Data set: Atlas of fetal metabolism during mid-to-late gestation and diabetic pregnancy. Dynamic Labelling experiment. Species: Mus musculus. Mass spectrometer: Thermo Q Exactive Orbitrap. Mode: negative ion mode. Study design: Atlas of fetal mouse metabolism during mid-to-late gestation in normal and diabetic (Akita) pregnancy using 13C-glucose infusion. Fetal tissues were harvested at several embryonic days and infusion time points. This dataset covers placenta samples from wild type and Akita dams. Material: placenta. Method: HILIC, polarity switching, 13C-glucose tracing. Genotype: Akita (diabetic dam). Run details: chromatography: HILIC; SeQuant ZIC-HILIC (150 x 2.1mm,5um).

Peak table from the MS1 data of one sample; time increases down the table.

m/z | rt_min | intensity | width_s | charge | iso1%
94.0032 | 17.54 | 1.2e4 | 46 | - | -
253.0846 | 17.54 | 1.0e4 | 23 | - | -
97.0280 | 17.54 | 9.9e3 | 16 | - | -
99.0549 | 17.54 | 9.5e3 | 39 | - | -
108.0382 | 17.59 | 1.0e4 | 20 | - | -
382.8637 | 17.65 | 1.6e4 | 75 | - | -
239.0585 | 17.65 | 1.1e4 | 56 | - | -
154.0494 | 17.65 | 1.0e4 | 33 | - | -
205.1585 | 17.70 | 1.1e4 | 13 | - | -
224.0816 | 17.70 | 1.0e4 | 16 | - | -
120.9950 | 17.81 | 1.4e4 | 303 | - | -
136.9349 | 17.81 | 1.1e4 | 16 | - | -
172.9912 | 17.81 | 1.1e4 | 29 | - | -
118.9254 | 17.81 | 1.0e4 | 20 | - | -
342.8714 | 17.97 | 1.2e4 | 23 | - | -
416.8401 | 17.97 | 9.8e3 | 32 | - | -
210.9303 | 18.03 | 3.6e4 | 78 | - | -
117.0542 | 18.03 | 1.3e4 | 46 | - | -
160.0613 | 18.03 | 1.2e4 | 59 | - | -
412.8610 | 18.03 | 1.1e4 | 62 | - | -
381.2016 | 18.03 | 9.4e3 | 16 | - | -
153.0655 | 18.08 | 4.9e4 | 36 | - | -
394.8585 | 18.08 | 1.5e4 | 69 | - | -
482.8228 | 18.08 | 1.4e4 | 59 | - | -
109.9406 | 18.14 | 1.4e4 | 312 | - | -
220.9475 | 18.14 | 1.1e4 | 68 | - | -
208.9333 | 18.19 | 8.2e4 | 78 | - | -
94.9824 | 18.19 | 2.1e4 | 26 | - | -
288.9081 | 18.19 | 1.7e4 | 72 | - | -
248.0785 | 18.19 | 1.4e4 | 72 | - | -
103.0386 | 18.19 | 1.1e4 | 85 | - | -
286.9110 | 18.30 | 3.5e4 | 81 | - | -
336.8666 | 18.35 | 1.2e5 | 506 | - | -
374.8509 | 18.52 | 1.8e4 | 393 | - | -
343.0622 | 18.52 | 1.6e4 | 121 | - | -
239.0584 | 18.52 | 1.2e4 | 16 | - | -
296.8740 | 18.68 | 3.4e4 | 463 | - | -
130.0495 | 18.68 | 1.3e4 | 72 | - | -
240.0877 | 18.68 | 1.2e4 | 32 | - | -
740.8036 | 18.68 | 1.1e4 | 23 | - | -
142.0495 | 18.73 | 1.4e4 | 75 | - | -
97.0280 | 18.73 | 1.1e4 | 30 | - | -
111.0073 | 18.79 | 4.3e4 | 275 | - | -
198.9654 | 18.79 | 1.7e4 | 360 | - | -
291.1990 | 18.79 | 1.6e4 | 610 | - | -
141.0542 | 18.79 | 1.4e4 | 101 | - | -
149.0593 | 18.79 | 1.3e4 | 141 | - | -
216.9330 | 18.79 | 1.1e4 | 26 | - | -
116.0783 | 18.79 | 1.1e4 | 42 | - | -
393.8612 | 18.84 | 2.1e4 | 450 | - | -
198.9986 | 18.84 | 1.6e4 | 66 | - | -
124.9899 | 18.84 | 1.6e4 | 282 | - | -
140.9848 | 18.84 | 1.2e4 | 33 | - | -
188.0340 | 18.90 | 4.8e4 | 679 | - | -
118.0495 | 18.90 | 1.2e4 | 36 | - | -
305.2145 | 18.90 | 1.1e4 | 26 | - | -
466.8671 | 18.95 | 4.6e4 | 102 | 1 | 29
88.9866 | 18.95 | 2.2e4 | 232 | - | -
117.0443 | 18.95 | 1.6e4 | 164 | - | -
231.0050 | 18.95 | 1.4e4 | 144 | - | -
132.0287 | 18.95 | 1.2e4 | 23 | - | -
297.1519 | 19.06 | 3.8e4 | 542 | - | -
496.8347 | 19.06 | 2.3e4 | 410 | - | -
432.8969 | 19.06 | 2.3e4 | 366 | - | -
547.9531 | 19.06 | 1.5e4 | 125 | - | -
99.0073 | 19.06 | 1.2e4 | 46 | - | -
191.0184 | 19.12 | 1.7e5 | 268 | - | -
139.0056 | 19.12 | 1.5e5 | 366 | - | -
392.8619 | 19.12 | 9.7e4 | 476 | - | -
352.8404 | 19.12 | 2.0e4 | 393 | - | -
128.0703 | 19.12 | 1.2e4 | 16 | - | -
208.0967 | 19.12 | 1.2e4 | 101 | - | -
414.8436 | 19.17 | 9.8e4 | 496 | - | -
352.8818 | 19.17 | 3.4e4 | 265 | - | -
252.9435 | 19.17 | 3.2e4 | 350 | - | -
630.7762 | 19.17 | 2.7e4 | 298 | - | -
326.1865 | 19.17 | 2.7e4 | 646 | - | -
330.8585 | 19.17 | 2.3e4 | 380 | - | -
389.8899 | 19.17 | 2.2e4 | 128 | - | -
277.1833 | 19.17 | 1.8e4 | 348 | - | -
484.8777 | 19.23 | 2.1e5 | 98 | 1 | 25
566.8383 | 19.23 | 4.3e4 | 307 | 1 | 25
411.0881 | 19.23 | 4.2e4 | 226 | - | -
354.9022 | 19.23 | 2.1e4 | 380 | - | -
492.8617 | 19.23 | 1.2e4 | 66 | - | -
562.8546 | 19.28 | 3.3e4 | 92 | - | -
390.8868 | 19.28 | 1.7e4 | 43 | - | -
291.0825 | 19.28 | 1.6e4 | 95 | - | -
152.9849 | 19.28 | 1.3e4 | 111 | - | -
740.8030 | 19.28 | 1.2e4 | 43 | - | -
498.7985 | 19.28 | 1.1e4 | 30 | - | -
510.8738 | 19.34 | 3.2e4 | 173 | - | -
392.8333 | 19.34 | 2.3e4 | 473 | - | -
94.9824 | 19.34 | 2.0e4 | 20 | - | -
200.0927 | 19.34 | 1.6e4 | 336 | - | -
388.8904 | 19.39 | 1.0e5 | 147 | - | -
310.9134 | 19.39 | 6.1e4 | 383 | - | -
315.8841 | 19.39 | 4.3e4 | 453 | - | -
316.8816 | 19.39 | 3.1e4 | 436 | - | -
644.8156 | 19.39 | 2.1e4 | 274 | - | -
274.8909 | 19.39 | 2.0e4 | 232 | - | -
432.8542 | 19.39 | 1.8e4 | 403 | - | -
158.0709 | 19.39 | 1.4e4 | 193 | - | -
130.0495 | 19.39 | 1.4e4 | 62 | - | -
229.0833 | 19.39 | 1.1e4 | 33 | - | -
448.8693 | 19.45 | 5.0e4 | 255 | - | -
156.9549 | 19.45 | 2.2e4 | 151 | - | -
162.0770 | 19.45 | 1.3e4 | 124 | - | -
292.9154 | 19.50 | 4.6e4 | 284 | - | -
430.8583 | 19.50 | 3.1e4 | 271 | - | -
192.0218 | 19.50 | 2.3e4 | 268 | - | -
662.8264 | 19.50 | 1.9e4 | 262 | - | -
242.1030 | 19.50 | 1.6e4 | 456 | - | -
108.0382 | 19.50 | 1.5e4 | 98 | - | -
253.0846 | 19.50 | 1.3e4 | 23 | - | -
181.0718 | 19.50 | 1.3e4 | 56 | - | -
544.8444 | 19.50 | 1.3e4 | 49 | - | -
259.9197 | 19.50 | 1.2e4 | 95 | - | -
332.8953 | 19.56 | 4.6e4 | 423 | - | -
232.9482 | 19.56 | 3.9e4 | 278 | - | -
94.9822 | 19.56 | 2.1e4 | 23 | - | -
196.0613 | 19.56 | 1.6e4 | 301 | - | -
412.8610 | 19.56 | 1.5e4 | 59 | - | -
143.0347 | 19.56 | 1.3e4 | 36 | - | -
107.0365 | 19.56 | 1.3e4 | 33 | - | -
184.9665 | 19.56 | 1.2e4 | 46 | - | -
206.0672 | 19.56 | 1.2e4 | 26 | - | -
232.9359 | 19.67 | 1.5e5 | 413 | - | -
526.8461 | 19.67 | 3.0e4 | 252 | - | -
155.9579 | 19.72 | 4.2e4 | 376 | - | -
370.8921 | 19.72 | 3.3e4 | 275 | - | -
355.8766 | 19.72 | 1.5e4 | 401 | - | -
394.8583 | 19.72 | 1.4e4 | 72 | - | -
192.0401 | 19.72 | 1.4e4 | 56 | - | -
137.0706 | 19.72 | 1.1e4 | 30 | - | -
354.9200 | 19.78 | 1.5e4 | 167 | - | -
114.9326 | 19.78 | 1.3e4 | 55 | - | -
246.0987 | 19.78 | 1.2e4 | 20 | - | -
385.8594 | 19.83 | 1.3e4 | 76 | - | -
507.9607 | 19.83 | 1.2e4 | 23 | - | -
233.9355 | 19.89 | 1.7e4 | 373 | - | -
117.0542 | 19.89 | 1.2e4 | 82 | - | -
214.9378 | 19.89 | 1.1e4 | 33 | - | -
255.9176 | 20.00 | 2.6e4 | 420 | - | -
548.8282 | 20.00 | 1.2e4 | 105 | - | -
214.9254 | 20.05 | 2.4e4 | 386 | - | -
141.0542 | 20.05 | 1.3e4 | 23 | - | -
290.0284 | 20.05 | 1.3e4 | 32 | - | -
197.9567 | 20.05 | 1.2e4 | 42 | - | -
297.2424 | 20.10 | 1.5e4 | 124 | - | -
156.9552 | 20.21 | 2.3e4 | 62 | - | -
454.8359 | 20.21 | 1.6e4 | 81 | - | -
229.0833 | 20.21 | 1.5e4 | 16 | - | -
137.0706 | 20.21 | 1.2e4 | 19 | - | -
118.0075 | 20.27 | 2.1e5 | 456 | - | -
208.9333 | 20.27 | 4.6e4 | 104 | - | -
520.8074 | 20.27 | 1.5e4 | 94 | - | -
231.0874 | 20.27 | 1.4e4 | 23 | - | -
231.0050 | 20.32 | 1.6e4 | 33 | - | -
121.0029 | 20.32 | 1.5e4 | 33 | - | -
171.9590 | 20.32 | 1.4e4 | 88 | - | -
241.0832 | 20.32 | 1.4e4 | 180 | - | -
260.9279 | 20.32 | 1.3e4 | 39 | - | -
262.1439 | 20.32 | 1.2e4 | 52 | - | -
377.8408 | 20.32 | 1.2e4 | 39 | - | -
286.9110 | 20.37 | 2.0e4 | 91 | - | -
288.0693 | 20.37 | 1.9e4 | 301 | - | -
143.0345 | 20.43 | 1.4e4 | 42 | - | -
343.0621 | 20.43 | 1.3e4 | 26 | - | -
360.8870 | 20.43 | 1.2e4 | 29 | - | -
126.0659 | 20.43 | 1.1e4 | 23 | - | -
488.8612 | 20.48 | 3.3e4 | 327 | - | -
165.0655 | 20.48 | 1.2e4 | 46 | - | -
251.9462 | 20.53 | 4.5e4 | 380 | - | -
382.8637 | 20.53 | 1.5e4 | 55 | - | -
312.9125 | 20.53 | 1.5e4 | 23 | - | -
216.9331 | 20.53 | 1.4e4 | 68 | - | -
547.9532 | 20.53 | 1.4e4 | 108 | - | -
276.9430 | 20.53 | 1.3e4 | 32 | - | -
254.9303 | 20.59 | 2.6e4 | 291 | - | -
170.0808 | 20.59 | 2.1e4 | 770 | - | -
126.9036 | 20.59 | 1.3e4 | 49 | - | -
156.9548 | 20.64 | 2.5e4 | 45 | - | -
492.8336 | 20.64 | 2.3e4 | 350 | - | -
277.9237 | 20.64 | 1.5e4 | 111 | - | -
184.9665 | 20.64 | 1.5e4 | 52 | - | -
210.9304 | 20.70 | 2.1e4 | 91 | - | -
652.7582 | 20.70 | 1.5e4 | 121 | - | -
354.8770 | 20.75 | 9.2e4 | 506 | - | -
269.2476 | 20.75 | 1.3e4 | 55 | - | -
518.8166 | 20.81 | 1.2e4 | 33 | - | -
137.9391 | 20.81 | 1.2e4 | 29 | - | -
200.0927 | 20.86 | 1.5e4 | 71 | - | -
162.9561 | 20.91 | 4.3e4 | 258 | - | -
173.9685 | 20.91 | 2.4e4 | 360 | - | -
410.8840 | 20.91 | 2.2e4 | 261 | - | -
470.8512 | 20.91 | 2.2e4 | 271 | - | -
146.0538 | 20.91 | 1.4e4 | 52 | - | -
106.0158 | 20.91 | 1.3e4 | 19 | - | -
338.8632 | 20.91 | 1.3e4 | 78 | - | -
156.0110 | 20.97 | 2.1e4 | 919 | - | -
94.9947 | 20.97 | 1.7e4 | 65 | - | -
174.0771 | 20.97 | 1.6e4 | 114 | - | -
240.0877 | 20.97 | 1.4e4 | 33 | - | -
276.9255 | 21.02 | 1.6e4 | 134 | - | -
552.7997 | 21.08 | 2.3e4 | 360 | - | -
143.0348 | 21.08 | 1.6e4 | 39 | - | -
166.0456 | 21.08 | 1.5e4 | 160 | - | -
162.0770 | 21.08 | 1.4e4 | 72 | - | -
430.8173 | 21.08 | 1.4e4 | 29 | - | -
154.9707 | 21.13 | 1.0e5 | 281 | - | -
392.8743 | 21.13 | 1.9e4 | 288 | - | -
447.9945 | 21.13 | 1.5e4 | 284 | - | -
174.0406 | 21.13 | 1.4e4 | 29 | - | -
332.9076 | 21.19 | 1.9e4 | 255 | - | -
167.0524 | 21.19 | 1.4e4 | 49 | - | -
507.9605 | 21.19 | 1.4e4 | 23 | - | -
236.1041 | 21.19 | 1.4e4 | 85 | - | -
231.0874 | 21.24 | 1.4e4 | 39 | - | -
216.0514 | 21.29 | 1.3e4 | 62 | - | -
92.0320 | 21.40 | 1.3e4 | 59 | - | -
136.9477 | 21.46 | 3.6e4 | 399 | - | -
562.8543 | 21.46 | 2.0e4 | 85 | - | -
174.9657 | 21.46 | 1.8e4 | 333 | - | -
93.0444 | 21.46 | 1.4e4 | 85 | - | -
126.9035 | 21.46 | 1.4e4 | 59 | - | -
197.9566 | 21.46 | 1.3e4 | 49 | - | -
94.9823 | 21.51 | 2.1e4 | 26 | - | -
256.9147 | 21.51 | 2.0e4 | 450 | - | -
120.0314 | 21.51 | 1.6e4 | 39 | - | -
215.0920 | 21.57 | 1.8e4 | 413 | - | -
389.8898 | 21.57 | 1.6e4 | 68 | - | -
354.9199 | 21.57 | 1.5e4 | 29 | - | -
291.0826 | 21.57 | 1.5e4 | 39 | - | -
409.8969 | 21.57 | 1.5e4 | 59 | - | -
257.9237 | 21.57 | 1.3e4 | 56 | - | -
112.0137 | 21.57 | 1.2e4 | 26 | - | -
171.0398 | 21.57 | 1.2e4 | 13 | - | -
156.1015 | 21.62 | 1.3e4 | 49 | - | -
94.9946 | 21.68 | 1.3e4 | 20 | - | -
366.8494 | 21.68 | 1.3e4 | 13 | - | -
240.1423 | 21.73 | 2.0e4 | 433 | - | -
414.8562 | 21.73 | 1.4e4 | 56 | - | -
270.8924 | 21.79 | 2.1e4 | 366 | - | -
136.9899 | 21.84 | 3.2e4 | 275 | - | -
343.0620 | 21.84 | 1.3e4 | 72 | - | -
234.9322 | 21.84 | 1.2e4 | 17 | - | -
117.0542 | 21.89 | 1.6e4 | 49 | - | -
520.8067 | 21.89 | 1.5e4 | 49 | - | -
430.8175 | 21.89 | 1.2e4 | 19 | - | -
156.9553 | 21.95 | 2.3e4 | 62 | - | -
94.0075 | 22.01 | 2.7e4 | 232 | - | -
652.7578 | 22.01 | 1.4e4 | 29 | - | -
94.9823 | 22.11 | 2.0e4 | 20 | - | -
178.0244 | 22.11 | 1.3e4 | 36 | - | -
377.8583 | 22.17 | 1.7e4 | 516 | - | -
204.0764 | 22.17 | 1.2e4 | 20 | - | -
262.1439 | 22.23 | 1.5e4 | 13 | - | -
255.0989 | 22.23 | 1.3e4 | 23 | - | -
200.0927 | 22.23 | 1.3e4 | 49 | - | -
100.0025 | 22.28 | 8.7e4 | 153 | - | -
178.9326 | 22.28 | 1.5e4 | 39 | - | -
151.0246 | 22.28 | 1.3e4 | 59 | - | -
376.8589 | 22.33 | 1.1e5 | 519 | - | -
294.9105 | 22.33 | 7.6e4 | 426 | - | -
276.9000 | 22.33 | 5.2e4 | 409 | - | -
96.9958 | 22.33 | 2.9e4 | 281 | - | -
76.9810 | 22.33 | 2.6e4 | 294 | - | -
342.8710 | 22.33 | 2.3e4 | 26 | - | -
231.0873 | 22.33 | 1.7e4 | 43 | - | -
230.9850 | 22.33 | 1.6e4 | 23 | - | -
103.0022 | 22.33 | 1.3e4 | 65 | - | -
144.0288 | 22.33 | 1.2e4 | 62 | - | -
416.8519 | 22.39 | 3.4e4 | 36 | - | -
316.8921 | 22.44 | 6.6e4 | 33 | - | -
482.8224 | 22.44 | 4.8e4 | 23 | - | -
343.8691 | 22.44 | 2.5e4 | 16 | - | -
498.7981 | 22.44 | 2.0e4 | 16 | - | -
141.0542 | 22.44 | 1.4e4 | 92 | - | -
74.9893 | 22.44 | 1.4e4 | 16 | - | -
382.8637 | 22.50 | 5.6e4 | 26 | - | -
422.8558 | 22.50 | 1.6e4 | 13 | - | -
94.9884 | 22.50 | 1.6e4 | 346 | - | -
167.0524 | 22.50 | 1.4e4 | 23 | - | -
355.8768 | 22.55 | 3.7e4 | 26 | - | -
448.8350 | 22.55 | 3.0e4 | 23 | - | -
340.9076 | 22.55 | 3.0e4 | 23 | - | -
120.9950 | 22.55 | 2.9e4 | 39 | - | -
408.8574 | 22.55 | 2.5e4 | 23 | - | -
588.7859 | 22.55 | 2.2e4 | 13 | - | -
456.8325 | 22.55 | 1.9e4 | 20 | - | -
194.9633 | 22.55 | 1.9e4 | 291 | - | -
155.0811 | 22.55 | 1.6e4 | 36 | - | -
130.0494 | 22.55 | 1.5e4 | 131 | - | -
169.0505 | 22.55 | 1.5e4 | 245 | - | -
114.9501 | 22.55 | 1.5e4 | 68 | - | -
488.8266 | 22.60 | 2.7e4 | 20 | - | -
434.8524 | 22.60 | 2.3e4 | 13 | - | -
108.0440 | 22.66 | 3.7e4 | 177 | - | -
629.9015 | 22.66 | 2.0e4 | 16 | - | -
97.0280 | 22.66 | 1.4e4 | 92 | - | -
134.9840 | 22.71 | 1.5e5 | 56 | - | -
478.8556 | 22.71 | 3.7e4 | 54 | - | -
122.0425 | 22.71 | 1.8e4 | 56 | - | -
146.0345 | 22.77 | 1.6e5 | 148 | - | -
100.0025 | 22.77 | 1.0e5 | 23 | - | -
135.0185 | 22.77 | 9.9e4 | 134 | - | -
138.0658 | 22.77 | 7.8e4 | 256 | - | -
98.0345 | 22.77 | 6.5e4 | 128 | - | -
137.0453 | 22.77 | 6.1e4 | 111 | - | -
168.0400 | 22.77 | 5.8e4 | 115 | - | -
126.0181 | 22.77 | 5.4e4 | 75 | - | -
97.0029 | 22.77 | 4.6e4 | 128 | - | -
167.0447 | 22.77 | 4.5e4 | 75 | - | -
151.0610 | 22.77 | 3.9e4 | 219 | - | -
122.9607 | 22.77 | 3.3e4 | 13 | - | -
72.9917 | 22.77 | 3.2e4 | 121 | - | -
207.0511 | 22.77 | 3.1e4 | 138 | - | -
165.0291 | 22.77 | 2.7e4 | 112 | - | -
147.0185 | 22.77 | 2.7e4 | 124 | - | -
206.0671 | 22.77 | 2.4e4 | 160 | - | -
174.0406 | 22.77 | 2.4e4 | 39 | - | -
112.9978 | 22.77 | 2.3e4 | 49 | - | -
169.0604 | 22.77 | 2.2e4 | 144 | - | -
128.0702 | 22.77 | 2.2e4 | 137 | - | -
99.0073 | 22.77 | 2.1e4 | 111 | - | -
212.0925 | 22.77 | 2.1e4 | 382 | - | -
665.7760 | 22.82 | 2.1e5 | 20 | - | -
92.0239 | 22.82 | 2.0e5 | 151 | - | -
152.0450 | 22.82 | 1.9e5 | 128 | - | -
150.0658 | 22.82 | 1.9e5 | 282 | - | -
123.0185 | 22.82 | 1.8e5 | 134 | - | -
200.9560 | 22.82 | 1.5e5 | 43 | - | -
114.0182 | 22.82 | 1.5e5 | 151 | - | -
738.7542 | 22.82 | 1.4e5 | 23 | - | -
771.7399 | 22.82 | 1.1e5 | 23 | - | -
178.0608 | 22.82 | 1.1e5 | 180 | - | -
120.0188 | 22.82 | 1.1e5 | 134 | - | -
191.0561 | 22.82 | 1.1e5 | 102 | - | -
141.0290 | 22.82 | 1.0e5 | 128 | - | -
173.0454 | 22.82 | 9.8e4 | 229 | - | -
202.0721 | 22.82 | 8.7e4 | 134 | - | -
179.0560 | 22.82 | 8.5e4 | 144 | - | -
93.0080 | 22.82 | 8.0e4 | 138 | - | -
177.0404 | 22.82 | 7.6e4 | 66 | - | -
85.0029 | 22.82 | 7.4e4 | 59 | - | -
203.0561 | 22.82 | 6.7e4 | 131 | - | -
193.0717 | 22.82 | 6.2e4 | 177 | - | -
180.0401 | 22.82 | 6.0e4 | 105 | - | -
147.0297 | 22.82 | 6.0e4 | 72 | - | -
144.0552 | 22.82 | 6.0e4 | 363 | - | -
182.0557 | 22.82 | 5.9e4 | 72 | - | -
76.9866 | 22.82 | 5.6e4 | 76 | - | -
201.0767 | 22.82 | 5.5e4 | 291 | - | -
90.0083 | 22.82 | 5.3e4 | 76 | - | -
101.0342 | 22.82 | 4.9e4 | 79 | - | -
79.0287 | 22.82 | 4.8e4 | 66 | - | -
188.0564 | 22.82 | 4.8e4 | 148 | - | -
189.0405 | 22.82 | 4.8e4 | 75 | - | -
217.0718 | 22.82 | 4.7e4 | 144 | - | -
84.0076 | 22.82 | 4.7e4 | 151 | - | -
139.0134 | 22.82 | 4.6e4 | 105 | - | -
194.0558 | 22.82 | 4.5e4 | 128 | - | -
199.0611 | 22.82 | 4.5e4 | 144 | - | -
143.0448 | 22.82 | 4.2e4 | 115 | - | -
802.7336 | 22.82 | 4.1e4 | 13 | - | -
116.0338 | 22.82 | 4.0e4 | 193 | - | -
230.0671 | 22.82 | 3.5e4 | 72 | - | -
412.8842 | 22.82 | 3.3e4 | 30 | - | -
164.0814 | 22.82 | 3.3e4 | 255 | - | -
209.0667 | 22.82 | 3.2e4 | 131 | - | -
104.0239 | 22.82 | 3.0e4 | 148 | - | -
192.0765 | 22.82 | 2.9e4 | 180 | - | -
156.0552 | 22.82 | 2.3e4 | 357 | - | -
118.0396 | 22.88 | 2.1e5 | 232 | - | -
163.0610 | 22.88 | 2.1e5 | 183 | - | -
145.0505 | 22.88 | 2.0e5 | 305 | - | -
164.0450 | 22.88 | 2.0e5 | 128 | - | -
559.8116 | 22.88 | 1.8e5 | 20 | - | -
150.0294 | 22.88 | 1.8e5 | 115 | - | -
124.0501 | 22.88 | 1.8e5 | 183 | - | -
175.0611 | 22.88 | 1.8e5 | 180 | - | -
123.0549 | 22.88 | 1.7e5 | 252 | - | -
97.0392 | 22.88 | 1.6e5 | 151 | - | -
80.9637 | 22.88 | 1.6e5 | 262 | - | -
266.9281 | 22.88 | 1.6e5 | 50 | - | -
138.0294 | 22.88 | 1.5e5 | 118 | - | -
166.0605 | 22.88 | 1.4e5 | 180 | - | -
121.0504 | 22.88 | 1.4e5 | 426 | - | -
139.0498 | 22.88 | 1.4e5 | 115 | - | -
133.0392 | 22.88 | 1.4e5 | 180 | - | -
579.8080 | 22.88 | 1.4e5 | 20 | 1 | 33
160.0501 | 22.88 | 1.4e5 | 183 | - | -
149.0453 | 22.88 | 1.4e5 | 151 | - | -
131.0349 | 22.88 | 1.3e5 | 354 | - | -
72.0077 | 22.88 | 1.3e5 | 125 | - | -
162.0658 | 22.88 | 1.3e5 | 232 | - | -
187.0611 | 22.88 | 1.3e5 | 183 | - | -
110.0233 | 22.88 | 1.3e5 | 180 | - | -
127.0498 | 22.88 | 1.3e5 | 177 | - | -
